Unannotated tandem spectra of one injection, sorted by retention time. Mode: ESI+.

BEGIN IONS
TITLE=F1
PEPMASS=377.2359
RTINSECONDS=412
191.038 100
120.994 87
307.194 85
119.016 82
139.008 51
209.051 45
102.983 18
192.041 16
377.237 16
308.200 15
107.090 14
232.139 12
309.203 11
163.026 10
288.188 9
169.196 9
193.018 9
303.242 7
210.964 7
285.036 6
223.083 6
371.242 6
341.253 5
205.218 4
END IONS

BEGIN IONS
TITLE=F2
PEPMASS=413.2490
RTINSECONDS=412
413.253 100
386.239 99
202.054 54
387.240 43
200.033 35
227.048 33
245.056 32
218.047 28
246.069 28
368.232 28
411.332 19
317.169 16
386.323 16
230.020 15
388.245 15
101.065 14
184.043 14
295.210 13
334.246 12
225.146 12
340.223 12
387.282 11
220.050 11
224.205 11
351.183 11
100.074 10
172.049 9
387.358 9
END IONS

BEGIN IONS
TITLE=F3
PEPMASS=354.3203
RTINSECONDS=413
354.319 100
331.298 43
156.138 21
352.323 18
253.139 18
149.098 16
335.298 16
117.074 13
227.059 13
313.279 13
352.182 13
317.293 11
299.257 11
349.307 11
228.120 10
261.136 10
339.298 10
314.290 9
END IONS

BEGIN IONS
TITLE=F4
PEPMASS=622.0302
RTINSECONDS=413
622.023 100
540.005 11
311.940 8
367.252 8
324.252 6
204.006 6
321.239 6
281.210 6
329.957 6
291.944 6
257.160 5
364.286 5
434.974 5
521.901 5
227.987 5
566.268 5
215.103 5
267.938 5
274.925 5
309.958 5
558.021 5
391.939 5
603.465 5
475.986 4
525.389 4
561.492 4
619.438 4
363.219 4
END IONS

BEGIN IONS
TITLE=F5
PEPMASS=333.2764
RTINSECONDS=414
333.278 100
235.179 6
299.288 5
280.117 5
166.870 5
309.213 5
331.229 5
101.061 5
315.218 4
201.167 4
163.109 4
291.125 4
241.217 3
274.175 2
END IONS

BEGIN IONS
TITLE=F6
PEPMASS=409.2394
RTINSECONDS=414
409.243 100
184.071 62
285.131 38
344.172 38
407.327 31
312.165 31
264.269 30
348.293 28
185.057 27
282.123 25
387.199 25
173.043 24
379.226 24
297.170 23
343.722 23
292.296 23
147.114 22
279.231 21
229.184 21
394.173 20
169.027 18
221.206 17
331.087 17
407.433 17
217.130 16
132.069 16
369.183 15
314.164 14
END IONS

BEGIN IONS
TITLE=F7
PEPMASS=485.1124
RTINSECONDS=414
485.106 100
226.100 28
483.266 27
229.126 22
224.150 21
356.241 21
395.251 21
193.156 19
110.103 19
468.285 18
316.952 18
345.229 17
372.228 15
483.346 15
181.083 15
251.965 15
299.061 15
319.120 14
261.997 14
403.125 14
468.355 13
271.152 13
407.234 13
205.048 13
228.113 13
327.201 12
476.477 12
483.429 12
END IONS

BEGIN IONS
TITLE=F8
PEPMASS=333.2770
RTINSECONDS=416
149.026 100
333.276 81
167.039 40
331.225 30
161.097 18
209.198 14
149.128 14
315.271 12
249.168 12
318.018 11
189.022 11
268.169 11
292.161 10
77.006 10
172.951 9
195.988 9
321.843 9
305.205 8
231.205 7
114.143 6
149.153 6
END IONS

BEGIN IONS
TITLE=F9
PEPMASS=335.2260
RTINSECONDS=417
149.026 100
167.035 41
333.277 25
77.005 16
316.169 12
230.981 10
150.036 8
307.109 8
333.187 7
213.118 7
277.221 7
113.132 7
325.138 6
151.020 6
99.114 6
294.249 6
304.235 6
302.091 5
271.873 5
299.274 5
239.146 5
294.848 5
END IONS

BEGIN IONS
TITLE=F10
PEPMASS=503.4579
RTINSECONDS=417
503.457 100
123.118 14
430.372 13
501.451 6
210.145 6
431.372 5
364.321 5
110.058 4
463.017 4
215.172 3
431.216 3
375.307 3
440.152 3
319.315 3
135.115 3
342.959 3
263.203 3
236.000 3
317.288 3
357.198 3
234.216 3
207.116 2
407.117 2
376.171 2
465.215 2
319.293 2
403.371 2
443.251 2
END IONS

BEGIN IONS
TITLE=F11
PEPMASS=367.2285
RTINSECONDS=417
367.232 100
309.238 16
175.136 16
172.021 12
229.110 11
365.159 10
294.997 10
285.131 10
326.154 9
365.205 9
365.304 9
272.220 8
248.205 7
309.271 7
350.249 7
303.304 7
324.040 6
350.775 3
167.069 3
END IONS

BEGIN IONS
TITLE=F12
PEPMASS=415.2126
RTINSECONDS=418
415.213 100
301.958 4
145.123 3
137.011 3
357.169 3
413.231 3
199.071 2
207.007 2
277.221 2
247.231 2
301.196 2
95.112 2
194.195 2
229.177 2
376.185 2
111.077 2
231.064 2
162.931 2
271.228 2
381.242 2
412.280 2
355.280 2
377.330 2
353.307 2
340.265 2
178.903 1
80.934 1
375.821 1
END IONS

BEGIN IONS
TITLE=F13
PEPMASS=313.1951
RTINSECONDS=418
313.194 100
145.006 52
117.996 46
146.008 18
101.019 12
85.097 11
155.126 10
117.009 10
155.174 9
223.059 9
101.091 9
269.307 9
311.258 8
267.160 7
256.948 6
231.857 6
165.158 5
102.005 4
END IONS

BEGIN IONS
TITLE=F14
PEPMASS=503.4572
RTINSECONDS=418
503.455 100
430.365 21
123.116 18
431.357 10
348.243 4
424.832 4
163.157 4
486.271 4
123.082 3
164.106 3
95.087 3
263.207 3
489.057 3
223.203 3
215.066 3
320.301 3
480.283 3
191.102 3
404.389 2
234.178 2
238.177 2
392.166 2
248.047 2
212.133 2
501.439 2
385.175 2
443.268 2
405.242 2
END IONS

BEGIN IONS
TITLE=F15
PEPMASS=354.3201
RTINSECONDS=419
331.306 100
333.308 39
141.107 31
95.015 29
295.291 29
165.165 28
166.101 26
349.891 26
312.871 25
314.301 24
99.065 24
147.083 24
225.203 22
245.218 22
113.077 22
143.962 21
131.088 20
143.033 20
313.227 19
100.079 18
335.287 18
313.297 18
117.072 17
111.116 17
272.968 17
331.231 17
332.316 14
293.215 12
END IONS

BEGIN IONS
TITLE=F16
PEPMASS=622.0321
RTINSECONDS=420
622.030 100
331.965 16
393.970 12
540.008 10
323.259 9
231.936 9
476.003 9
254.925 8
365.264 7
270.985 6
323.849 6
269.940 6
381.268 6
309.130 6
311.945 5
374.258 5
225.927 5
292.228 5
584.070 5
457.997 5
337.115 5
619.318 5
418.812 5
539.948 5
241.941 4
367.257 4
620.391 4
250.917 4
END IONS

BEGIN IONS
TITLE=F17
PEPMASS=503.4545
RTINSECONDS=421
503.455 100
123.117 15
430.369 14
364.324 13
431.362 11
210.143 8
195.139 8
182.119 8
501.277 7
428.366 7
305.301 7
305.138 6
258.215 6
99.114 5
432.389 5
486.349 5
290.931 5
116.962 5
362.308 5
465.367 5
402.383 5
171.044 4
384.351 4
501.002 4
501.431 4
120.998 4
249.218 4
201.069 4
END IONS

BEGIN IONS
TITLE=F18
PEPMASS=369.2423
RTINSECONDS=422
369.246 100
313.182 31
314.184 8
311.318 4
312.170 4
182.072 3
191.139 3
353.281 3
263.193 2
324.331 2
308.283 2
215.181 2
335.209 2
367.248 2
97.104 2
177.152 2
315.169 2
263.178 2
270.224 2
316.386 2
141.049 2
329.242 2
313.088 2
309.803 2
99.105 1
265.094 1
347.159 1
263.143 1
END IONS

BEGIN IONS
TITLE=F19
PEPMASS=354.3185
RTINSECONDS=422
354.319 100
331.304 30
313.291 20
107.989 12
285.255 11
332.304 11
352.307 11
314.295 11
255.221 10
123.042 10
173.126 10
246.223 9
330.171 8
333.316 7
295.168 7
259.240 6
227.088 6
297.205 6
336.307 5
295.279 3
END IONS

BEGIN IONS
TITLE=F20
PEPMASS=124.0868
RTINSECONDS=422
124.088 100
124.040 25
124.118 18
124.459 6
124.487 3
END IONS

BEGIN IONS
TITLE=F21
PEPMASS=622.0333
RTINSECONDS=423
622.032 100
369.240 42
313.180 25
370.252 14
314.181 8
168.115 8
244.930 7
558.004 7
184.964 6
351.968 6
250.887 6
309.951 5
429.984 5
401.301 5
369.194 5
395.960 5
274.931 5
277.212 5
278.216 5
485.244 5
289.935 4
393.930 4
365.972 4
370.173 4
310.138 4
325.244 4
354.891 4
545.364 4
END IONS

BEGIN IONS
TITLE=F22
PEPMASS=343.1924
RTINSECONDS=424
343.194 100
177.063 5
341.236 4
109.074 4
318.135 3
191.079 3
85.098 3
327.198 2
341.281 2
113.041 2
159.043 2
257.267 2
131.047 1
253.934 1
END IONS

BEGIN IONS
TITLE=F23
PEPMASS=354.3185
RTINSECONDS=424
331.301 100
354.315 77
313.292 34
107.102 21
111.103 21
314.295 16
97.097 16
114.078 14
296.282 13
335.320 13
212.089 13
331.178 10
341.776 10
223.205 9
338.338 9
END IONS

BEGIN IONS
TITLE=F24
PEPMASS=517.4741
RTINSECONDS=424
517.475 100
515.456 48
123.116 15
442.374 14
278.250 14
443.361 12
262.276 7
256.264 6
499.348 6
168.110 5
378.318 5
250.003 5
343.193 5
498.282 5
183.932 5
342.779 5
125.131 4
514.299 4
264.195 4
288.057 4
515.013 4
444.383 4
250.182 4
367.151 4
305.331 4
433.098 4
317.938 4
236.212 4
END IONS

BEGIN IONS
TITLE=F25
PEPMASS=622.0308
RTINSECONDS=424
622.025 100
369.241 49
343.184 17
369.206 11
540.009 10
313.949 10
295.196 9
336.958 9
89.048 9
333.933 9
270.001 8
367.214 7
263.189 7
274.925 6
520.576 6
558.015 6
552.591 6
189.962 6
619.033 6
279.159 6
101.072 6
560.047 6
368.267 6
612.901 6
193.146 6
305.237 6
370.207 6
327.955 5
END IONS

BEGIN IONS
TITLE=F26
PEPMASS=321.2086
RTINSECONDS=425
135.009 100
120.995 65
102.984 62
153.021 26
136.015 22
85.101 17
305.241 11
137.013 10
97.098 10
319.302 10
280.260 9
103.987 9
169.014 9
122.989 8
179.058 8
168.181 7
289.186 7
319.255 7
278.246 6
241.206 5
END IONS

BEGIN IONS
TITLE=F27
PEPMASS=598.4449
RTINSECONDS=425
343.197 100
345.186 22
344.206 13
264.205 10
463.077 9
384.205 8
578.310 8
213.058 7
229.031 7
460.176 7
366.078 6
303.183 6
596.195 6
563.418 6
149.125 5
341.249 5
440.385 5
456.241 4
596.378 4
END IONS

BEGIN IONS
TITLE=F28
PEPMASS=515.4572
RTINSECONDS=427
515.459 100
442.369 37
123.115 14
377.322 7
444.372 6
271.152 6
277.288 6
493.128 6
361.330 5
387.264 5
273.141 5
426.376 5
458.290 5
79.054 5
248.165 5
255.192 5
443.374 5
181.972 4
439.324 4
475.291 4
331.302 4
183.947 4
455.236 4
201.074 4
247.050 4
374.380 4
210.123 4
219.172 4
END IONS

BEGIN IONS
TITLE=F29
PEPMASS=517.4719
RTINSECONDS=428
517.473 100
515.454 74
123.116 26
444.389 20
442.369 18
376.317 10
502.334 7
120.997 5
204.074 5
407.195 5
140.140 5
147.083 5
515.144 5
209.115 5
478.194 4
434.094 4
437.209 4
118.084 4
304.030 4
361.238 4
418.295 4
445.393 4
355.315 3
479.042 3
268.173 3
286.101 3
302.174 3
359.240 3
END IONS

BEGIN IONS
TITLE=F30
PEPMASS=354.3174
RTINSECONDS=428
354.321 100
331.313 60
127.127 43
338.353 42
293.063 39
101.099 39
277.210 39
281.254 38
101.042 37
297.253 37
349.214 32
293.182 31
300.043 30
147.020 30
259.251 29
313.372 29
317.958 28
165.168 28
330.163 27
293.289 25
155.124 24
181.159 24
320.245 23
337.251 21
313.289 21
321.317 12
END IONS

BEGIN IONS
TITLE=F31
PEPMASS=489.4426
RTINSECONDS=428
489.438 100
305.094 37
487.311 35
471.363 30
123.118 29
203.965 22
416.367 21
468.338 20
248.077 20
437.333 19
331.257 19
105.034 18
138.066 17
162.906 17
265.188 15
350.304 14
264.197 12
313.202 12
353.268 12
487.204 12
417.361 12
417.330 11
297.145 10
325.250 10
371.830 10
380.258 9
486.284 9
430.169 9
END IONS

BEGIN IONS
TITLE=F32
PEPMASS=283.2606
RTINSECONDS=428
243.233 100
207.214 22
283.263 20
125.134 14
137.131 14
95.087 13
242.134 12
244.174 12
97.108 12
153.125 12
114.057 10
264.237 10
111.117 10
225.249 10
261.912 10
244.248 9
208.207 8
173.151 8
95.112 6
233.215 5
243.870 5
261.219 5
205.189 5
END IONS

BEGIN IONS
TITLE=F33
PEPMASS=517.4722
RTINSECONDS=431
517.471 100
515.458 19
123.117 8
361.303 6
443.370 6
444.372 5
233.050 5
260.102 5
110.058 4
152.102 4
193.112 4
479.123 4
234.070 4
238.258 4
209.014 4
352.949 3
515.513 3
378.305 3
277.279 3
296.154 3
222.189 3
363.175 3
328.670 3
378.341 3
515.262 3
178.087 3
279.301 3
350.343 3
END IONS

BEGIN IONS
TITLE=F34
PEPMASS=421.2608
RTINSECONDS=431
390.332 100
370.261 96
221.050 88
167.075 72
405.272 72
140.070 69
403.292 69
160.011 67
172.113 66
389.092 65
230.094 64
301.167 62
295.193 60
381.212 60
325.281 59
341.241 58
304.266 57
365.708 53
314.843 52
359.284 51
382.222 46
338.117 44
184.075 41
END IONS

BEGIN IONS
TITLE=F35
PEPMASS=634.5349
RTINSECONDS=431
353.267 100
304.258 64
354.265 32
305.260 25
394.287 19
335.212 19
247.247 16
274.286 16
123.964 16
618.220 15
282.278 14
177.109 13
351.278 13
573.404 13
217.170 13
351.251 13
227.977 12
290.030 12
519.252 12
201.070 11
352.834 11
355.170 11
303.118 10
367.291 10
338.198 10
349.236 9
632.435 9
419.327 9
END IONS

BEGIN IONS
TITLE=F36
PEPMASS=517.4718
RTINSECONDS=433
517.470 100
515.453 62
123.117 30
442.363 14
443.373 13
378.340 11
232.104 7
348.323 7
163.153 7
331.286 6
498.363 6
239.086 6
445.401 6
291.171 5
514.448 5
515.672 5
164.070 5
444.380 5
107.964 5
349.332 5
423.272 5
237.112 5
515.387 5
447.064 4
361.313 4
333.313 4
376.321 4
95.081 3
END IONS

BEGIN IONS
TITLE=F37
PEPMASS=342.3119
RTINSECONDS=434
282.278 100
183.120 21
340.292 18
113.063 17
163.140 16
199.205 15
326.152 15
144.988 14
244.841 14
97.100 14
127.101 13
264.273 13
177.176 12
93.073 12
340.400 12
325.244 11
265.252 10
319.151 9
214.024 8
END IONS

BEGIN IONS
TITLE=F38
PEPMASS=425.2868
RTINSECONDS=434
425.284 100
307.186 19
120.996 18
403.840 12
203.051 11
97.099 11
272.142 10
371.196 9
384.237 9
307.213 8
169.191 8
204.076 8
253.140 8
309.186 8
330.179 8
175.000 8
385.277 7
299.146 7
423.341 7
382.259 6
329.165 6
401.203 6
367.194 6
321.187 6
225.949 5
423.286 5
363.183 5
236.299 2
END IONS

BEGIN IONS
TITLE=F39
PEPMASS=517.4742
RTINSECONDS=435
517.470 100
515.459 17
444.386 16
123.115 7
445.390 6
442.370 4
124.118 4
378.334 4
489.247 3
224.162 3
379.251 2
252.194 2
163.116 2
283.145 2
150.128 2
179.182 2
164.068 2
136.084 2
501.305 2
231.083 2
515.381 2
261.255 2
99.043 2
361.316 2
138.094 2
166.075 2
121.107 2
514.876 1
END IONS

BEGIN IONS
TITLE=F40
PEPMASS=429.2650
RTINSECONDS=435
429.259 100
427.257 34
184.071 16
239.231 10
149.047 9
411.319 9
371.133 9
409.331 8
386.243 8
387.245 7
172.999 7
217.096 7
139.111 7
426.391 6
393.351 6
292.271 5
304.246 5
426.130 4
END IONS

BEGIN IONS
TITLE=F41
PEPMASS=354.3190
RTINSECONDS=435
331.299 100
354.323 94
131.085 47
147.085 40
313.297 35
335.307 34
251.179 33
189.119 28
339.245 23
339.291 23
185.053 22
232.172 22
279.188 22
159.093 21
332.296 19
169.102 17
280.188 16
182.195 7
END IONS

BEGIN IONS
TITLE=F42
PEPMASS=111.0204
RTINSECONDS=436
99.513 100
END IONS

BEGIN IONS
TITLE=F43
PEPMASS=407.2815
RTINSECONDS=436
184.072 100
264.270 31
307.192 22
165.163 22
387.132 21
302.822 20
151.050 19
139.005 19
265.277 18
277.214 17
137.136 17
221.113 17
111.115 16
365.225 16
279.012 15
289.182 15
368.378 15
185.080 15
399.326 14
169.192 14
261.269 14
166.064 13
335.069 13
190.951 12
383.169 12
360.258 12
405.342 12
391.363 12
END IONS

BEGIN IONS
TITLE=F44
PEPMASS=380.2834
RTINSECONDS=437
380.285 100
120.997 48
307.189 42
139.012 27
363.257 21
308.191 16
193.053 15
192.997 14
362.161 14
175.040 14
83.083 14
157.057 13
378.243 13
334.187 13
333.181 12
363.220 12
307.215 11
191.173 11
340.373 11
361.253 10
309.222 10
304.267 10
120.977 10
358.178 9
177.057 9
295.057 7
336.171 7
361.181 5
END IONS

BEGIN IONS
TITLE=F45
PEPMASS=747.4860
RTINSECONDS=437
385.237 100
329.173 32
217.150 17
384.225 10
387.238 10
386.251 9
177.969 8
389.253 7
393.050 7
331.174 7
391.189 7
383.246 6
215.149 6
529.366 6
707.044 6
395.278 6
159.051 6
451.301 6
175.116 6
329.229 6
463.282 5
469.299 5
339.098 5
363.222 5
407.313 5
493.263 5
501.202 5
339.054 4
END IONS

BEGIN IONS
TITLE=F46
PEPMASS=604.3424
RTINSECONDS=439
604.340 100
418.141 27
220.037 11
390.148 11
305.058 11
373.136 11
419.139 10
372.140 9
233.078 9
473.241 8
176.061 7
246.148 7
320.173 7
393.140 7
216.053 7
143.039 7
132.102 7
446.236 6
347.156 6
234.048 6
292.154 6
217.066 6
349.245 6
88.031 6
321.249 6
304.271 6
140.113 6
346.205 6
END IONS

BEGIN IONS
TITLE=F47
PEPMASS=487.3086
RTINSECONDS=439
487.312 100
485.295 19
133.985 11
97.102 9
442.146 9
469.321 9
303.077 8
277.263 8
329.175 7
250.092 7
460.267 6
348.130 6
416.403 6
305.152 6
208.091 5
182.118 5
276.037 4
458.251 3
484.318 3
121.099 3
485.250 3
385.198 2
END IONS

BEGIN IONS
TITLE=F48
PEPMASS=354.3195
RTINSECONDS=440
354.318 100
331.304 42
313.287 27
332.299 13
163.110 11
282.275 11
169.159 10
248.085 10
228.189 10
237.257 10
333.304 9
133.102 8
335.290 8
147.086 8
269.139 8
114.078 8
218.197 8
123.124 8
297.286 8
229.156 7
109.097 7
228.148 7
327.331 7
337.267 6
352.356 6
331.259 6
295.275 5
268.932 5
END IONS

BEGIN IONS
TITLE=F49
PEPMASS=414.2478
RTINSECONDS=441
414.249 100
151.020 13
184.073 13
169.026 11
135.060 10
121.013 10
377.320 9
406.374 8
347.213 8
183.101 7
255.081 7
395.238 7
355.878 7
168.018 7
358.219 6
227.123 6
167.017 6
387.316 6
107.962 5
394.245 5
228.224 5
353.215 5
395.315 5
315.784 5
242.214 5
168.049 5
185.812 4
409.505 3
END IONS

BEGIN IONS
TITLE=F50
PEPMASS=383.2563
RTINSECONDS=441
383.261 100
381.324 44
323.808 43
296.291 39
91.055 38
212.891 34
329.170 32
313.180 31
177.089 27
366.339 27
341.224 25
239.291 22
299.304 20
333.825 20
321.260 15
365.283 11
281.218 8
END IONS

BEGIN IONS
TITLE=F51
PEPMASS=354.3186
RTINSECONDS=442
354.314 100
331.298 80
313.290 45
332.305 30
314.295 21
349.321 16
151.110 15
302.785 15
111.060 15
228.120 14
142.108 13
335.300 13
315.945 12
99.058 12
117.072 12
191.080 12
275.174 11
154.120 11
165.164 11
315.285 10
113.080 10
331.340 10
265.245 10
338.289 10
223.203 9
199.859 9
339.281 8
224.172 8
END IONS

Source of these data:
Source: Homo sapiens
Mass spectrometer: maXis
Preparation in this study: Saliva extracted with methanol-water (4:1); reverse-phase C18 LC-MS/MS, positive electrospray ionisation, maXis QTOF; features processed with MZmine2 and GNPS.
Extract: methanol-water (4:1)
Clinical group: healthy, caries free
Dentition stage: Mixed
Method: C18 reverse phase, ESI positive, maXis
Material: saliva
Title: Children Saliva
MassIVE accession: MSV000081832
